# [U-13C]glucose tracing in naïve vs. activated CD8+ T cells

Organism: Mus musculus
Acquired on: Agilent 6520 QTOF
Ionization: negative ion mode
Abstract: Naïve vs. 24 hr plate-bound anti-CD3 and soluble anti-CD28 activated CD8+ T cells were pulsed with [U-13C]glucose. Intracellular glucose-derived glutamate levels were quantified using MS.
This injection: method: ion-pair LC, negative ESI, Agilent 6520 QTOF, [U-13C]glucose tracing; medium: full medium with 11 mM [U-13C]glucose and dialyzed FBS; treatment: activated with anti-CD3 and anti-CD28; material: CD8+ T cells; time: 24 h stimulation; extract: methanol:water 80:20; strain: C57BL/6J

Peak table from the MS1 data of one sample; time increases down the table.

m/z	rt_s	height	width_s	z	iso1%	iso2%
1433.721	375	1.2e3	4	-	-	-
1242.767	375	1.2e3	13	1	50	-
856.836	375	1.8e3	4	-	-	-
963.833	375	1.7e3	10	-	-	-
1060.799	375	1.5e3	12	-	-	-
1201.117	375	1.2e3	10	-	-	-
1337.258	376	1.7e3	11	-	-	-
930.841	376	1.6e3	11	-	-	-
318.955	377	1.7e3	4	-	-	-
1405.754	377	1.3e3	10	-	-	-
856.354	378	1.2e3	1	-	-	-
1065.332	378	2.3e3	2	-	-	-
955.973	378	1.6e3	5	-	-	-
963.876	379	1.5e3	1	-	-	-
1055.849	379	1.3e3	3	-	-	-
851.885	379	2.1e3	3	-	-	-
579.935	379	1.6e3	4	-	-	-
511.951	379	1.4e3	3	-	-	-
247.096	379	1.2e3	2	-	-	-
647.924	380	1.6e3	2	-	-	-
919.872	380	1.5e3	3	-	-	-
455.058	380	2.3e3	3	-	-	-
783.899	380	1.9e3	3	-	-	-
715.912	380	1.7e3	2	-	-	-
523.987	380	1.4e3	4	-	-	-
727.969	380	1.4e3	2	-	-	-
443.963	380	1.3e3	3	-	-	-
114.055	380	4.0e3	3	1	11	13
658.999	380	3.2e3	1	-	-	-
591.001	380	2.9e3	1	-	-	-
659.971	380	1.7e3	2	-	-	-
319.086	380	1.6e3	2	-	-	-
251.100	380	1.5e3	2	-	-	-
999.959	380	1.3e3	1	1	72	-
930.957	380	3.7e3	2	-	-	-
726.996	380	3.4e3	1	-	-	-
794.980	380	3.3e3	2	-	-	-
387.072	380	2.2e3	3	-	-	-
998.943	381	3.2e3	2	-	-	-
1066.931	381	3.1e3	2	-	-	-
1134.915	381	2.5e3	2	-	-	-
591.982	381	1.9e3	2	-	-	-
1270.886	381	1.9e3	2	-	-	-
1168.375	381	1.3e3	2	2	72	-
1406.862	381	1.2e3	3	-	-	-
1201.850	381	3.5e3	4	-	-	-
1099.863	381	1.8e3	3	-	-	-
931.924	381	1.6e3	1	-	-	-
1203.913	381	1.2e3	2	1	58	-
1133.862	381	4.3e3	3	-	-	-
1235.840	381	1.6e3	2	-	-	-
1167.846	381	1.6e3	2	-	-	-
1202.356	381	1.3e3	1	-	-	-
929.365	381	3.8e3	2	-	-	-
963.357	381	3.3e3	2	-	-	-
1269.835	381	3.1e3	4	-	-	-
827.381	381	3.1e3	2	-	-	-
1031.345	381	2.8e3	1	-	-	-
1167.323	381	2.2e3	1	-	-	-
1405.807	381	1.9e3	2	-	-	-
1473.795	381	1.5e3	1	-	-	-
1303.296	381	1.4e3	3	-	-	-
1473.270	381	1.2e3	3	-	-	-
895.368	382	4.1e3	3	-	-	-
1065.339	382	2.7e3	1	-	-	-
1099.330	382	2.5e3	2	-	-	-
1133.325	382	2.4e3	2	-	-	-
1269.299	382	1.8e3	1	-	-	-
1405.278	382	1.3e3	1	-	-	-
1439.266	382	1.2e3	2	-	-	-
1200.787	382	4.6e3	1	-	-	-
1030.819	382	3.4e3	2	-	-	-
1268.777	382	2.9e3	1	-	-	-
1098.806	382	2.8e3	2	-	-	-
793.372	382	2.4e3	1	-	-	-
1234.783	382	2.1e3	2	2	88	-
1166.796	382	2.0e3	1	-	-	-
1404.750	382	1.5e3	2	-	-	-
759.370	382	1.4e3	1	-	-	-
590.902	382	2.7e3	1	-	-	-
1336.762	382	2.3e3	2	-	-	-
1070.845	382	1.6e3	2	1	37	-
1370.764	382	1.5e3	1	-	-	-
1302.772	382	1.5e3	2	-	-	-
1104.316	382	3.3e3	1	-	-	-
798.369	382	2.4e3	1	-	-	-
968.859	382	2.2e3	3	-	-	-
900.869	382	2.0e3	2	-	-	-
1274.286	382	1.8e3	1	1	45	-
1444.255	382	1.4e3	1	-	-	-
1342.271	382	1.4e3	1	-	-	-
1410.262	382	1.4e3	1	-	-	-
1138.325	383	2.3e3	2	2	71	-
1076.349	383	1.4e3	2	2	198	-
1071.348	383	1.2e3	2	-	-	-
385.942	383	4.6e3	1	-	-	-
973.872	383	3.5e3	1	1	30	-
1109.855	383	3.0e3	1	-	-	-
114.990	383	2.2e3	23	-	-	-
1212.835	383	1.8e3	1	-	-	-
